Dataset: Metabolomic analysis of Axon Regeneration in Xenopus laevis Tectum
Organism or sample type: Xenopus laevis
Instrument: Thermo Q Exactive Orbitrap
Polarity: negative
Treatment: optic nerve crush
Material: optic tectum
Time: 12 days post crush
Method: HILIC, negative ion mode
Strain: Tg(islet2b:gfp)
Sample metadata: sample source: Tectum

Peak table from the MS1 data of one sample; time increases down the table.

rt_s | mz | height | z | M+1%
229 | 174.955 | 6.2e3 | - | -
229 | 145.941 | 6.1e3 | - | -
229 | 192.928 | 5.9e3 | - | -
229 | 128.877 | 5.7e3 | - | -
229 | 566.347 | 4.8e3 | - | -
229 | 540.331 | 4.6e3 | - | -
229 | 167.931 | 4.0e3 | - | -
229 | 313.079 | 3.8e3 | - | -
229 | 127.000 | 3.6e3 | - | -
229 | 203.947 | 3.4e3 | - | -
229 | 170.943 | 2.5e3 | - | -
229 | 91.005 | 2.4e3 | - | -
229 | 538.316 | 2.3e3 | - | -
229 | 184.019 | 2.3e3 | - | -
232 | 105.018 | 5.8e3 | - | -
235 | 135.970 | 6.5e3 | - | -
237 | 172.094 | 2.5e3 | - | -
238 | 178.977 | 2.9e4 | - | -
238 | 180.972 | 1.9e4 | - | -
238 | 151.025 | 1.3e4 | - | -
238 | 146.938 | 1.3e4 | - | -
238 | 158.978 | 7.5e3 | - | -
238 | 126.880 | 7.4e3 | - | -
238 | 267.074 | 6.6e3 | - | -
238 | 112.987 | 5.2e3 | - | -
238 | 224.983 | 4.5e3 | - | -
238 | 159.869 | 4.2e3 | - | -
238 | 145.941 | 3.8e3 | - | -
238 | 789.519 | 3.0e3 | - | -
238 | 240.855 | 2.4e3 | - | -
238 | 141.867 | 2.3e3 | - | -
239 | 172.867 | 1.9e4 | - | -
239 | 138.859 | 1.9e4 | - | -
239 | 248.961 | 1.3e4 | - | -
239 | 135.970 | 8.0e3 | - | -
239 | 172.091 | 6.2e3 | - | -
239 | 129.975 | 3.8e3 | - | -
240 | 189.858 | 5.5e4 | - | -
240 | 190.928 | 4.9e4 | - | -
240 | 158.846 | 3.6e4 | - | -
240 | 170.870 | 3.1e4 | - | -
240 | 180.899 | 2.5e4 | - | -
240 | 189.931 | 1.7e4 | - | -
240 | 194.988 | 9.2e3 | - | -
240 | 137.008 | 6.8e3 | - | -
240 | 139.001 | 6.4e3 | - | -
240 | 204.944 | 5.9e3 | - | -
240 | 185.865 | 5.7e3 | - | -
240 | 243.755 | 4.3e3 | - | -
240 | 218.817 | 3.5e3 | - | -
240 | 188.933 | 3.5e3 | - | -
240 | 258.916 | 3.3e3 | - | -
240 | 118.013 | 3.3e3 | - | -
240 | 88.003 | 3.2e3 | - | -
240 | 273.827 | 2.9e3 | - | -
241 | 105.018 | 2.3e4 | - | -
241 | 182.896 | 8.7e3 | - | -
241 | 104.953 | 4.6e3 | - | -
241 | 196.946 | 3.0e3 | - | -
242 | 82.971 | 1.7e4 | - | -
244 | 68.994 | 1.3e4 | - | -
244 | 257.053 | 1.0e4 | - | -
244 | 158.978 | 6.3e3 | - | -
244 | 179.841 | 5.3e3 | - | -
244 | 199.798 | 4.4e3 | - | -
244 | 261.813 | 3.3e3 | - | -
244 | 118.930 | 3.0e3 | - | -
244 | 215.868 | 2.9e3 | - | -
245 | 159.844 | 2.2e4 | - | -
245 | 221.852 | 1.8e4 | - | -
245 | 259.816 | 1.8e4 | - | -
245 | 383.157 | 1.1e4 | - | -
245 | 179.902 | 9.5e3 | - | -
245 | 222.080 | 8.8e3 | - | -
245 | 171.870 | 7.0e3 | - | -
245 | 256.822 | 4.3e3 | - | -
245 | 258.819 | 3.3e3 | - | -
245 | 395.176 | 2.5e3 | - | -
246 | 219.855 | 2.2e4 | - | -
246 | 190.928 | 2.0e4 | - | -
246 | 199.799 | 1.1e4 | - | -
246 | 84.950 | 1.1e4 | - | -
246 | 177.844 | 9.4e3 | - | -
246 | 179.841 | 8.3e3 | - | -
246 | 203.844 | 6.8e3 | - | -
246 | 163.846 | 5.6e3 | - | -
246 | 161.849 | 5.1e3 | - | -
246 | 253.827 | 4.7e3 | - | -
246 | 139.001 | 3.8e3 | - | -
248 | 209.833 | 3.0e4 | - | -
248 | 223.849 | 6.5e3 | - | -
248 | 157.862 | 3.0e3 | - | -
248 | 197.837 | 2.8e3 | - | -
248 | 211.830 | 2.6e3 | - | -
248 | 789.546 | 2.6e3 | - | -
248 | 197.780 | 2.5e3 | - | -
248 | 181.837 | 2.4e3 | - | -
249 | 166.832 | 3.1e4 | - | -
249 | 158.990 | 2.3e4 | - | -
249 | 162.835 | 9.5e3 | - | -
249 | 160.838 | 8.2e3 | - | -
249 | 129.993 | 6.9e3 | - | -
249 | 171.007 | 2.8e3 | - | -
249 | 221.800 | 2.6e3 | - | -
251 | 161.842 | 4.9e4 | - | -
251 | 159.844 | 4.0e4 | - | -
251 | 163.839 | 2.5e4 | - | -
251 | 92.927 | 2.5e4 | - | -
251 | 94.924 | 1.6e4 | - | -
251 | 128.959 | 1.1e4 | - | -
251 | 105.018 | 9.2e3 | - | -
251 | 303.050 | 7.7e3 | - | -
251 | 165.836 | 6.8e3 | - | -
251 | 131.990 | 6.6e3 | - | -
251 | 70.945 | 5.3e3 | - | -
251 | 104.953 | 5.3e3 | - | -
251 | 116.003 | 5.3e3 | - | -
251 | 108.901 | 4.9e3 | - | -
251 | 72.942 | 4.7e3 | - | -
251 | 118.000 | 4.6e3 | - | -
251 | 110.898 | 3.9e3 | - | -
251 | 144.034 | 2.3e3 | - | -
252 | 162.840 | 2.0e4 | - | -
252 | 164.839 | 7.2e3 | - | -
252 | 184.074 | 4.8e3 | - | -
252 | 164.927 | 4.4e3 | - | -
252 | 154.898 | 3.4e3 | - | -
252 | 166.834 | 2.4e3 | - | -
254 | 180.899 | 1.0e4 | - | -
258 | 132.867 | 5.6e4 | - | -
258 | 82.953 | 2.2e4 | - | -
258 | 184.074 | 1.7e4 | - | -
258 | 180.972 | 1.7e4 | - | -
258 | 92.927 | 1.6e4 | - | -
258 | 158.990 | 1.3e4 | - | -
258 | 102.956 | 1.3e4 | - | -
258 | 248.960 | 1.3e4 | - | -
258 | 94.924 | 1.1e4 | - | -
258 | 128.959 | 1.0e4 | - | -
258 | 164.839 | 7.2e3 | - | -
258 | 137.008 | 6.8e3 | - | -
258 | 178.039 | 6.7e3 | - | -
258 | 316.948 | 5.6e3 | - | -
258 | 170.944 | 5.1e3 | - | -
258 | 87.729 | 2.4e3 | - | -
262 | 190.928 | 1.3e4 | - | -
262 | 172.867 | 1.2e4 | - | -
262 | 219.855 | 1.2e4 | - | -
262 | 107.993 | 6.2e3 | - | -
262 | 104.953 | 4.6e3 | - | -
262 | 223.849 | 4.2e3 | - | -
262 | 126.979 | 3.1e3 | - | -
265 | 195.806 | 4.1e3 | - | -
267 | 132.867 | 4.2e4 | - | -
267 | 176.042 | 3.5e4 | - | -
267 | 180.972 | 2.3e4 | - | -
267 | 194.103 | 2.2e4 | - | -
267 | 159.844 | 2.2e4 | - | -
267 | 196.811 | 1.9e4 | - | -
267 | 248.961 | 1.6e4 | - | -
267 | 128.959 | 1.1e4 | - | -
267 | 137.008 | 8.3e3 | - | -
267 | 316.948 | 7.7e3 | - | -
267 | 162.842 | 5.1e3 | - | -
267 | 238.932 | 4.7e3 | - | -
267 | 384.936 | 4.6e3 | - | -
267 | 568.269 | 4.5e3 | - | -
267 | 332.922 | 3.3e3 | - | -
267 | 264.935 | 3.1e3 | - | -
267 | 182.022 | 2.6e3 | - | -
268 | 134.864 | 2.3e4 | - | -
268 | 186.071 | 7.1e3 | - | -
268 | 178.039 | 6.4e3 | - | -
268 | 222.030 | 2.4e3 | - | -
272 | 255.822 | 3.9e4 | - | -
272 | 170.870 | 3.4e4 | - | -
272 | 190.928 | 3.1e4 | - | -
272 | 172.867 | 2.0e4 | - | -
272 | 189.931 | 8.9e3 | - | -
272 | 182.896 | 8.6e3 | - | -
272 | 146.938 | 7.4e3 | - | -
272 | 126.880 | 7.1e3 | - | -
272 | 231.932 | 6.2e3 | - | -
272 | 123.901 | 5.4e3 | - | -
272 | 136.909 | 5.1e3 | - | -
272 | 128.877 | 5.1e3 | - | -
272 | 189.857 | 5.0e3 | - | -
272 | 174.864 | 3.6e3 | - | -
272 | 135.030 | 2.9e3 | - | -
272 | 197.814 | 2.5e3 | - | -
274 | 196.946 | 3.2e3 | - | -
274 | 265.851 | 2.6e3 | - | -
279 | 137.008 | 5.1e3 | - | -
279 | 244.096 | 3.5e3 | - | -
279 | 119.946 | 3.3e3 | - | -
279 | 179.841 | 2.9e3 | - | -
280 | 132.867 | 3.3e4 | - | -
280 | 161.842 | 3.2e4 | - | -
280 | 184.074 | 1.1e4 | - | -
280 | 174.955 | 8.5e3 | - | -
280 | 197.802 | 4.6e3 | - | -
280 | 164.839 | 3.6e3 | - | -
280 | 107.993 | 2.9e3 | - | -
280 | 253.827 | 2.3e3 | - | -
282 | 158.846 | 4.2e4 | - | -
282 | 193.815 | 3.4e4 | - | -
282 | 92.927 | 1.9e4 | - | -
282 | 92.006 | 1.5e4 | - | -
282 | 102.956 | 1.3e4 | - | -
282 | 82.953 | 1.3e4 | - | -
282 | 259.816 | 1.2e4 | - | -
282 | 94.924 | 1.0e4 | - | -
282 | 169.873 | 9.9e3 | - | -
282 | 105.018 | 6.2e3 | - | -
282 | 162.835 | 4.5e3 | - | -
282 | 497.727 | 2.8e3 | - | -
282 | 118.930 | 2.8e3 | - | -
283 | 257.819 | 3.7e4 | - | -
283 | 190.928 | 2.6e4 | - | -
283 | 180.899 | 2.2e4 | - | -
283 | 158.990 | 1.3e4 | - | -
283 | 189.931 | 1.0e4 | - | -
283 | 187.860 | 9.3e3 | - | -
283 | 179.902 | 8.3e3 | - | -
283 | 93.007 | 5.1e3 | - | -
283 | 91.001 | 4.7e3 | - | -
283 | 499.723 | 3.7e3 | - | -
283 | 204.944 | 3.6e3 | - | -
283 | 181.899 | 3.1e3 | - | -
283 | 96.959 | 2.6e3 | - | -
283 | 163.846 | 2.6e3 | - | -
284 | 174.864 | 3.2e3 | - | -
285 | 126.880 | 5.7e3 | - | -
285 | 164.839 | 3.4e3 | - | -
285 | 157.862 | 3.0e3 | - | -
285 | 267.848 | 2.8e3 | - | -
289 | 82.971 | 2.8e4 | - | -
294 | 190.928 | 8.9e3 | - | -
297 | 180.972 | 2.1e4 | - | -
297 | 150.886 | 4.2e3 | - | -
297 | 105.018 | 4.1e3 | - | -
297 | 789.461 | 2.3e3 | - | -
300 | 128.958 | 7.5e3 | - | -
300 | 189.931 | 6.1e3 | - | -
300 | 384.936 | 2.9e3 | - | -
300 | 265.851 | 2.6e3 | - | -
301 | 158.846 | 4.5e4 | - | -
301 | 257.819 | 4.0e4 | - | -
301 | 255.822 | 3.6e4 | - | -
301 | 190.928 | 3.4e4 | - | -
301 | 170.870 | 3.2e4 | - | -
301 | 180.899 | 2.7e4 | - | -
301 | 193.815 | 2.7e4 | - | -
301 | 161.842 | 2.6e4 | - | -
301 | 132.867 | 2.5e4 | - | -
301 | 172.867 | 2.2e4 | - | -
301 | 163.839 | 1.7e4 | - | -
301 | 134.864 | 1.7e4 | - | -
301 | 198.808 | 1.5e4 | - | -
301 | 92.927 | 1.4e4 | - | -
301 | 259.816 | 1.3e4 | - | -
301 | 159.844 | 1.3e4 | - | -
301 | 248.961 | 1.1e4 | - | -
301 | 187.860 | 1.0e4 | - | -
301 | 221.852 | 9.9e3 | - | -
301 | 196.811 | 9.7e3 | - | -
301 | 182.896 | 8.3e3 | - | -
301 | 146.938 | 7.6e3 | - | -
301 | 94.924 | 7.4e3 | - | -
301 | 136.909 | 7.4e3 | - | -
301 | 189.858 | 7.0e3 | - | -
301 | 136.862 | 7.0e3 | - | -
301 | 171.870 | 6.6e3 | - | -
301 | 126.880 | 6.4e3 | - | -
301 | 104.953 | 6.3e3 | - | -
301 | 316.948 | 5.6e3 | - | -
301 | 152.883 | 5.6e3 | - | -
301 | 128.877 | 4.9e3 | - | -
301 | 170.944 | 4.6e3 | - | -
301 | 93.007 | 4.5e3 | - | -
301 | 248.887 | 3.8e3 | - | -
301 | 162.834 | 3.6e3 | - | -
301 | 204.944 | 3.5e3 | - | -
301 | 258.916 | 3.5e3 | - | -
301 | 238.932 | 2.9e3 | - | -
301 | 220.797 | 2.8e3 | - | -
301 | 247.890 | 2.6e3 | - | -
301 | 119.946 | 2.6e3 | - | -
301 | 256.822 | 2.6e3 | - | -
301 | 194.915 | 2.6e3 | - | -
301 | 238.858 | 2.5e3 | - | -
301 | 192.928 | 2.3e3 | - | -
306 | 108.901 | 1.8e4 | - | -
306 | 196.946 | 9.4e3 | - | -
307 | 118.930 | 3.6e4 | - | -
307 | 82.971 | 3.3e4 | - | -
307 | 180.972 | 1.8e4 | - | -
307 | 92.006 | 1.5e4 | - | -
307 | 110.898 | 1.1e4 | - | -
307 | 134.865 | 1.0e4 | - | -
307 | 248.961 | 9.8e3 | - | -
307 | 172.867 | 9.2e3 | - | -
307 | 105.018 | 7.7e3 | - | -
307 | 136.862 | 6.5e3 | - | -
307 | 218.093 | 6.4e3 | 1 | 14
307 | 93.007 | 5.9e3 | - | -
307 | 137.008 | 5.6e3 | - | -
307 | 316.948 | 5.3e3 | - | -
307 | 186.918 | 4.8e3 | - | -
307 | 192.863 | 3.3e3 | - | -
307 | 112.895 | 2.6e3 | - | -
307 | 264.861 | 2.5e3 | - | -
307 | 262.848 | 2.3e3 | - | -
308 | 120.927 | 1.4e4 | - | -
308 | 182.896 | 3.9e3 | - | -
308 | 123.901 | 3.7e3 | - | -
308 | 276.825 | 2.9e3 | - | -
308 | 260.851 | 2.8e3 | - | -
308 | 278.822 | 2.7e3 | - | -
308 | 120.928 | 2.4e3 | - | -
308 | 127.000 | 2.3e3 | - | -
312 | 80.974 | 4.3e4 | - | -
315 | 212.921 | 2.1e4 | - | -
315 | 202.892 | 1.1e4 | - | -
315 | 280.909 | 6.3e3 | - | -
315 | 296.883 | 5.8e3 | - | -
315 | 286.854 | 5.8e3 | - | -
315 | 270.880 | 4.3e3 | - | -
315 | 288.851 | 3.6e3 | - | -
315 | 274.890 | 3.0e3 | - | -
315 | 194.860 | 2.9e3 | - | -
319 | 190.928 | 1.3e4 | - | -
319 | 264.935 | 5.7e3 | - | -
319 | 316.948 | 5.3e3 | - | -
319 | 332.922 | 3.2e3 | - | -
325 | 212.921 | 7.1e3 | - | -
325 | 105.018 | 5.7e3 | - | -
327 | 102.956 | 3.9e3 | - | -
328 | 128.959 | 5.9e4 | - | -
328 | 162.838 | 4.7e4 | - | -
328 | 160.841 | 4.5e4 | - | -
328 | 118.930 | 1.7e4 | - | -
328 | 164.835 | 1.3e4 | - | -
328 | 190.928 | 1.1e4 | - | -
328 | 172.867 | 6.6e3 | - | -
328 | 180.899 | 5.3e3 | - | -
328 | 134.865 | 4.6e3 | - | -
328 | 215.032 | 2.8e3 | - | -
328 | 146.938 | 2.5e3 | - | -
328 | 158.846 | 2.4e3 | - | -
329 | 82.971 | 1.8e4 | - | -
329 | 180.972 | 1.2e4 | - | -
329 | 92.006 | 1.1e4 | - | -
329 | 170.870 | 8.8e3 | - | -
329 | 120.927 | 5.9e3 | - | -
329 | 134.864 | 5.7e3 | - | -
329 | 280.909 | 3.7e3 | - | -
329 | 204.944 | 2.9e3 | - | -
330 | 105.018 | 1.1e4 | - | -
330 | 104.953 | 4.2e3 | - | -
330 | 92.927 | 3.2e3 | - | -
330 | 89.023 | 2.3e3 | - | -
332 | 80.974 | 1.6e4 | - | -
341 | 102.956 | 2.3e4 | - | -
341 | 104.953 | 7.1e3 | - | -
343 | 128.959 | 4.6e4 | - | -
343 | 180.972 | 4.1e4 | - | -
343 | 248.961 | 2.0e4 | - | -
343 | 196.947 | 1.6e4 | - | -
343 | 92.006 | 1.2e4 | - | -
343 | 264.935 | 1.1e4 | - | -
343 | 170.943 | 1.0e4 | - | -
343 | 316.948 | 7.7e3 | - | -
343 | 332.922 | 5.5e3 | - | -
343 | 130.957 | 3.6e3 | - | -
343 | 172.941 | 3.3e3 | - | -
343 | 129.975 | 2.5e3 | - | -
348 | 102.956 | 1.2e4 | - | -
348 | 80.974 | 1.1e4 | - | -
350 | 102.956 | 4.8e3 | - | -
353 | 180.972 | 5.1e4 | - | -
353 | 128.959 | 3.5e4 | - | -
353 | 248.961 | 2.5e4 | 1 | 4
353 | 264.935 | 1.2e4 | - | -
353 | 170.944 | 9.9e3 | - | -
353 | 316.948 | 9.2e3 | - | -
353 | 104.953 | 7.0e3 | - | -
353 | 190.928 | 6.2e3 | - | -
353 | 118.930 | 5.3e3 | - | -
353 | 254.906 | 5.3e3 | - | -
353 | 127.000 | 5.0e3 | - | -
353 | 306.919 | 4.3e3 | - | -
353 | 137.008 | 4.0e3 | - | -
353 | 132.867 | 3.5e3 | - | -
353 | 157.011 | 3.4e3 | - | -
353 | 374.907 | 2.9e3 | - | -
353 | 215.033 | 2.8e3 | - | -
353 | 240.929 | 2.6e3 | - | -
353 | 231.082 | 2.3e3 | - | -
353 | 468.897 | 2.3e3 | - | -
